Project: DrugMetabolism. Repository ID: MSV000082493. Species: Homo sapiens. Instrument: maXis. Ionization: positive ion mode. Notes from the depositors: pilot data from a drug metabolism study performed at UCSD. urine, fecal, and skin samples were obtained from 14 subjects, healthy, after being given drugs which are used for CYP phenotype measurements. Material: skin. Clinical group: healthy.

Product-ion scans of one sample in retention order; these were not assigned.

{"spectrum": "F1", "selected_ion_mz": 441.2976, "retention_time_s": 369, "peak_mz": [81.0677,123.1118,143.1033,156.1351,171.0091,175.1503,177.1639,179.1100,181.1216,196.1569,199.1441,201.1587,205.1043,215.1437,217.1931,218.2023,230.8845,245.2280,249.1785,287.2241,315.1937,343.2546,352.2798,385.3072,423.3773,424.3683,425.3800,439.3572], "y": [17,24,16,23,17,28,43,17,25,18,17,24,15,21,35,27,28,24,18,27,18,17,17,18,30,19,31,100]}

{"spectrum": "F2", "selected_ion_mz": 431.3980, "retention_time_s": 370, "peak_mz": [81.0635,119.0841,151.1483,159.1145,161.1267,173.1356,182.9886,187.1468,199.1469,201.1590,205.1917,213.1616,215.1749,217.1983,228.9936,241.1965,243.2090,282.0925,339.3009,341.3151,383.3577,393.3503,395.3672,396.3765,411.3624,413.3817,414.3813,429.3705], "y": [7,7,13,6,7,6,8,12,12,8,6,9,7,7,7,9,7,7,8,7,10,27,42,15,21,40,24,100]}

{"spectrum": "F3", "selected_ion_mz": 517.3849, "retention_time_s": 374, "peak_mz": [95.0793,137.1026,158.9819,201.0849,211.1228,233.1136,235.1317,235.9132,256.9788,262.1877,270.1823,270.2997,289.0550,324.2625,329.1438,337.1035,357.2468,385.1782,388.0046,388.1897,423.3513,430.3878,457.4007,463.2753,467.3459,515.2939,515.3681,517.3875], "y": [5,5,5,7,6,84,8,8,6,6,6,6,7,6,5,5,5,5,5,5,6,5,5,5,6,6,14,100]}

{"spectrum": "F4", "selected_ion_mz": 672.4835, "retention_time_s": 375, "peak_mz": [99.0765,108.0809,115.0715,117.0854,137.1035,155.0769,157.1203,159.1321,166.1218,175.1309,195.1491,195.8032,197.1125,206.1387,224.1716,233.1753,264.1810,291.2176,331.2054,387.2484,412.3758,447.2899,485.3500,503.3213,505.3332,564.4009,621.4194,669.5381], "y": [24,72,36,100,63,22,42,41,35,31,56,36,20,56,22,52,20,24,19,21,19,26,20,19,24,24,55,28]}

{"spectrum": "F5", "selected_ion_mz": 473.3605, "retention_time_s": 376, "peak_mz": [94.0678,107.0802,153.0061,156.9902,161.1357,163.1135,191.1749,194.1266,255.2077,309.2563,327.2421,338.1230,342.6550,373.3704,377.9347,383.2005,388.1949,399.3675,413.3677,427.7953,433.2935,443.7838,456.3275,470.3931,471.2498,471.2905,471.3653,473.3636], "y": [10,7,11,8,16,9,7,9,8,12,9,8,9,9,11,9,9,12,11,9,8,10,9,12,11,8,17,100]}

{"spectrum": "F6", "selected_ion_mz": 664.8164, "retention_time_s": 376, "peak_mz": [99.0759,101.0891,108.0822,115.0703,117.0866,137.1035,157.1201,166.1228,175.1320,204.1261,204.1517,215.1565,233.1753,262.1987,337.0979,349.2562,367.2591,407.2922,465.3210,493.3513,495.2650,541.3958,542.4067,551.3069,621.4530,661.5355,662.4943,662.5265], "y": [25,21,48,21,97,52,42,23,100,12,35,13,44,12,13,17,19,16,14,28,18,16,13,17,15,15,23,16]}

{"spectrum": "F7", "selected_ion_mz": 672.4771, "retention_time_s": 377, "peak_mz": [108.0816,115.0715,117.0869,137.1039,157.1219,159.1407,166.1255,175.1319,186.1208,195.1499,215.1562,216.1643,224.1758,233.1757,253.8436,254.1806,273.1856,389.2485,398.2790,411.3551,425.3727,426.3805,429.2964,447.2909,506.3323,563.3863,669.5265,669.5688], "y": [42,49,57,55,24,18,100,65,34,56,20,13,15,48,20,13,18,29,19,31,17,25,13,26,22,17,23,16]}

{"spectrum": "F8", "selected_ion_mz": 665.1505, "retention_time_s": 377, "peak_mz": [87.0389,99.0762,101.0913,108.0817,115.0714,117.0856,157.1177,166.1213,175.1324,195.1469,233.1757,262.1959,291.2162,349.2593,407.2951,483.3438,495.2630,495.3015,496.2780,551.3272,607.3959,608.3972,661.4886,662.4531,662.5026,662.5483,663.4547,663.5172], "y": [29,32,16,41,20,100,21,26,38,15,58,17,21,17,17,19,31,15,18,29,79,33,17,20,16,15,83,81]}

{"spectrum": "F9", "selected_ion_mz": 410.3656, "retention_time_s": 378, "peak_mz": [97.0603,97.0930,111.1126,133.0861,144.1322,161.1298,172.1305,173.1378,177.1227,229.0558,229.1620,231.2166,255.2271,267.1277,269.1877,306.2462,311.2122,325.2812,341.3188,364.1783,366.3752,377.3070,389.7728,393.3470,396.3662,396.4391,408.3815,410.3631], "y": [5,4,6,4,6,5,77,8,8,4,10,5,6,5,4,4,5,4,5,5,4,5,5,5,4,5,8,100]}

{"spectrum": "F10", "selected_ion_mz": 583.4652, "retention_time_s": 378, "peak_mz": [159.1158,205.1906,332.1915,395.3688,413.3685,423.3651,425.3723,451.3689,558.0038,581.2772,581.4739,583.4571], "y": [2,2,2,13,2,3,3,3,6,4,100,42]}

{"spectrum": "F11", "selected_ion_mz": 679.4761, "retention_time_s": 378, "peak_mz": [81.0266,117.0864,186.1220,215.1419,247.8320,302.2205,329.1764,337.1081,338.1084,351.2215,365.1382,366.1396,380.2454,396.3676,409.7728,438.2878,467.3071,467.8108,495.3160,496.3374,563.3680,603.4177,603.9045,664.4458,671.4932,677.4655,677.5765,679.4710], "y": [11,6,14,8,8,5,6,30,14,6,100,36,6,5,10,7,11,5,8,7,5,8,7,6,5,21,5,6]}

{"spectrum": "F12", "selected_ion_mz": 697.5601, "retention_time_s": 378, "peak_mz": [157.0984,189.1641,191.0994,217.1951,219.0625,225.9842,233.1709,275.1703,275.2725,279.2296,290.1570,337.1530,411.3892,429.3814,437.2790,453.1860,453.3533,512.4194,539.3404,636.3699,687.5750,694.5277,694.6198,695.2270,695.4241,695.4776,695.5427,697.5635], "y": [4,4,3,4,3,3,3,3,3,4,4,3,4,3,4,3,3,4,4,3,4,4,5,5,4,13,26,100]}

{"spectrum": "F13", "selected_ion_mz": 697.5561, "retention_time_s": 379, "peak_mz": [133.1024,139.0614,152.0648,161.1336,175.1197,186.1236,191.1191,237.1078,257.1981,268.1800,324.8724,337.1113,367.2982,371.2603,383.2429,391.2421,421.9533,438.2670,533.2415,583.3733,603.4236,621.4111,680.5466,694.5030,694.5651,695.4954,695.5463,697.5596], "y": [3,3,4,4,3,4,4,3,4,3,4,7,3,3,4,3,4,4,4,3,4,5,3,13,5,14,17,100]}

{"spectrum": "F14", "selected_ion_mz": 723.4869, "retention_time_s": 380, "peak_mz": [108.0773,175.1315,199.1671,215.1840,233.1735,327.0812,365.1413,383.1422,439.2015,440.2161,441.2046,495.2674,496.2677,551.3298,552.3273,553.3204,591.7492,607.3926,608.3961,609.3962,663.4544,664.4567,665.4651,685.4330,686.4371,720.5530,721.4821,721.5339], "y": [4,7,3,3,3,3,3,6,11,3,3,26,5,25,14,3,3,44,21,4,100,55,15,28,14,4,4,6]}

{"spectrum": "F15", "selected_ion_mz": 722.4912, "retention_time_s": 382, "peak_mz": [327.0752,383.1411,439.2015,495.2644,496.2731,551.3293,552.3304,553.3389,607.3906,608.3916,609.3911,663.4536,664.4552,665.4608,666.4632,685.4323,686.4408,719.5216,720.5214], "y": [3,7,12,22,5,24,10,3,43,17,4,100,57,11,3,15,6,3,2]}

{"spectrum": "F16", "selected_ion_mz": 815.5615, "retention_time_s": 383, "peak_mz": [87.0375,99.0845,152.0786,165.1429,175.1347,199.1762,215.1423,244.1646,291.2127,294.1381,299.0672,546.0284,583.3909,588.5121,634.5834,635.5827,642.4338,652.5962,653.6193,685.4322,699.9815,788.0131,811.6140,812.5569,812.6250,813.5159,813.6398,815.5640], "y": [4,4,3,4,7,4,4,4,4,4,3,3,4,3,4,5,3,12,5,4,3,3,4,6,6,7,38,100]}

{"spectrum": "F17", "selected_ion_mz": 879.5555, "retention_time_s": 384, "peak_mz": [115.0727,217.1035,218.1058,219.1076,233.1715,283.2609,309.2756,310.2782,561.4033,663.4537,875.6464,876.6255], "y": [2,100,13,2,2,3,3,3,2,3,3,2]}

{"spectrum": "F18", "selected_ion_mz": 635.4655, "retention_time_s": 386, "peak_mz": [127.0168,155.1054,177.1268,189.1268,199.1685,209.0636,211.0948,231.1662,270.2501,293.2332,295.2193,312.2615,323.1815,334.3091,381.3035,423.3587,451.2776,482.3600,572.5153,617.4728,618.4679,620.5284,629.5630,632.4186,633.3731,633.4464,633.5062,635.4648], "y": [10,8,6,9,8,12,26,9,6,6,6,6,9,6,6,11,6,6,6,15,18,8,7,7,6,46,13,100]}

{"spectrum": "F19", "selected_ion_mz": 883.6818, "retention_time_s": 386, "peak_mz": [108.0810,115.0727,117.0861,186.1248,217.1035,218.1054,233.1149,233.1647,239.0992,283.2617,309.2800,310.2709,334.2220,381.2263,404.2456,411.3563,505.3409,514.4335,524.4586,535.3232,563.3043,589.8550,687.5081,872.7166,879.7264,881.5658,881.6118,883.6817], "y": [4,3,3,4,100,8,3,4,4,7,5,3,3,4,4,6,4,3,3,3,3,3,3,4,7,5,5,98]}

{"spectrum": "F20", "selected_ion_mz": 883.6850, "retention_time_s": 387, "peak_mz": [189.1477,202.1584,217.1030,218.1091,219.1129,225.1420,275.2195,284.2697,285.2081,305.1967,311.2335,364.2498,399.1614,407.3531,444.2430,475.2681,515.3629,581.2672,717.5710,718.4903,827.5600,857.3397,879.7372,880.5443,880.7291,881.6007,881.7241,883.6819], "y": [2,2,39,6,5,2,3,4,3,2,2,3,2,2,2,3,2,3,2,2,2,3,3,3,4,3,2,100]}

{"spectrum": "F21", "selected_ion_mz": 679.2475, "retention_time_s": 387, "peak_mz": [229.1494,233.1735,264.2721,337.1038,338.1067,351.2245,365.1365,366.1438,367.1415,371.2378,380.7508,397.3735,409.2716,447.3033,458.3080,467.3117,495.3175,496.3227,496.8353,552.3409,607.3885,621.4218,661.4717,670.4448,675.4622,677.4487,677.5072,677.5267], "y": [5,7,5,45,6,4,100,23,6,3,4,3,12,5,5,6,4,5,4,3,4,3,5,4,3,4,10,10]}

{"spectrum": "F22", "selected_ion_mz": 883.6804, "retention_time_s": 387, "peak_mz": [111.0763,163.0707,166.1234,175.1276,217.1031,218.1097,275.0143,305.1922,309.2807,315.3019,333.1668,342.2690,355.0502,411.3624,412.2347,416.2558,429.3713,491.3373,522.4582,840.3356,868.6472,874.2820,879.6760,879.7381,880.6911,880.7372,881.6376,883.6819], "y": [2,2,3,2,28,7,2,2,4,2,3,2,2,2,2,2,2,2,3,2,3,2,3,5,3,3,4,100]}

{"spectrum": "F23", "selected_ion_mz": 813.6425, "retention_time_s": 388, "peak_mz": [115.0688,167.1446,233.1680,235.1001,264.2746,268.1705,275.1963,284.2713,301.2034,309.2817,322.2176,329.1794,365.1331,447.8140,471.2241,525.3496,543.3689,573.3984,739.4808,754.5435,769.6752,782.4120,794.6112,809.6882,811.5275,811.6149,811.7349,813.6387], "y": [4,3,3,3,3,3,3,8,3,5,3,3,4,3,3,4,3,3,3,3,4,4,4,7,7,17,4,100]}

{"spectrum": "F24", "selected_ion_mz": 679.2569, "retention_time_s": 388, "peak_mz": [99.0770,117.0879,157.1232,186.1236,203.1751,215.1451,233.1703,247.8284,267.1739,322.2028,337.1039,338.1102,342.2197,349.0821,365.1364,366.1442,367.1385,380.2526,389.2534,438.7865,447.2907,483.3994,493.8438,546.3693,655.4321,660.4903,677.4739,677.5881], "y": [3,4,4,6,3,5,4,7,6,3,45,10,4,3,100,17,4,6,4,7,6,4,3,3,3,4,14,4]}

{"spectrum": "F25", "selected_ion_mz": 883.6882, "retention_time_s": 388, "peak_mz": [85.0879,148.0331,166.1310,203.1442,217.1000,217.1117,233.1989,263.0673,309.2561,309.2757,310.2835,329.2470,391.0974,415.3683,423.2118,425.3033,433.3085,641.1364,864.2462,866.8185,879.6074,879.7162,879.7603,880.5999,880.6611,880.7156,881.5934,883.6807], "y": [3,3,4,4,9,11,3,2,2,4,4,3,2,3,2,3,3,3,3,3,4,6,5,6,3,3,3,100]}

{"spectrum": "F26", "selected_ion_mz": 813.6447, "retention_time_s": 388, "peak_mz": [117.0867,133.0777,186.1205,215.1440,228.2112,267.1774,283.2586,306.2025,318.7830,325.2128,347.0912,359.0380,361.7070,365.1331,366.1563,467.8013,497.3243,499.3466,500.3404,545.3652,654.4455,670.9449,706.8090,785.2059,809.5658,811.5473,811.6346,813.6393], "y": [8,3,3,3,4,4,6,3,3,4,3,3,4,5,6,4,4,4,3,4,4,4,4,3,3,4,18,100]}

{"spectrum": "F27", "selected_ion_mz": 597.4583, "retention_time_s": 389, "peak_mz": [139.1103,139.1228,156.1010,209.0785,217.1504,261.2284,263.1311,283.2873,296.1722,315.2686,317.1713,319.2271,328.3683,373.0364,379.4182,410.9688,411.3640,412.2921,412.3726,520.9036,564.0258,577.5113,579.4994,581.4750,595.1756,595.3145,595.3813,595.4372], "y": [23,32,30,24,28,25,27,34,23,25,38,47,28,28,25,26,100,26,47,30,30,29,30,36,42,29,26,56]}

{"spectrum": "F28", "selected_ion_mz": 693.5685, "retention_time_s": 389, "peak_mz": [87.0383,137.1024,151.1464,175.1312,189.0043,203.1746,204.1550,235.1619,238.1437,246.1844,267.0251,274.2078,298.2510,302.7138,387.2430,389.1414,412.3817,419.3053,427.7920,445.2873,481.2277,493.3199,678.6593,690.5109,691.4464,691.5117,691.5406,693.5693], "y": [12,7,8,26,9,8,6,9,7,8,7,7,9,11,7,6,10,6,7,11,9,7,6,7,13,19,28,100]}

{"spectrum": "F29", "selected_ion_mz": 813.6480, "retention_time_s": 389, "peak_mz": [99.0772,115.0634,117.0870,137.1043,153.0740,214.1345,215.1485,280.1796,283.2680,307.2701,321.2095,337.1067,426.3941,499.3419,501.1405,582.3887,602.4259,616.5588,769.6404,769.6723,805.6681,809.6011,809.6976,810.5973,811.4733,811.6265,812.0737,813.6437], "y": [5,3,4,3,2,3,3,3,3,3,3,5,3,4,2,3,2,3,3,3,3,5,3,3,3,26,3,100]}

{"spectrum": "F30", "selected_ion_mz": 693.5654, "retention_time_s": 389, "peak_mz": [101.0905,127.0729,141.0508,162.0530,166.1241,167.1254,175.1279,192.9780,195.1462,206.1375,219.1342,225.0386,257.1484,272.1745,277.8786,279.1557,342.7267,351.1346,390.2414,411.3711,483.3148,506.3150,509.4901,529.4363,609.3008,677.4407,691.5592,693.5648], "y": [7,5,4,4,9,5,6,4,4,4,4,4,5,6,4,7,4,5,4,5,4,4,5,5,4,5,6,100]}
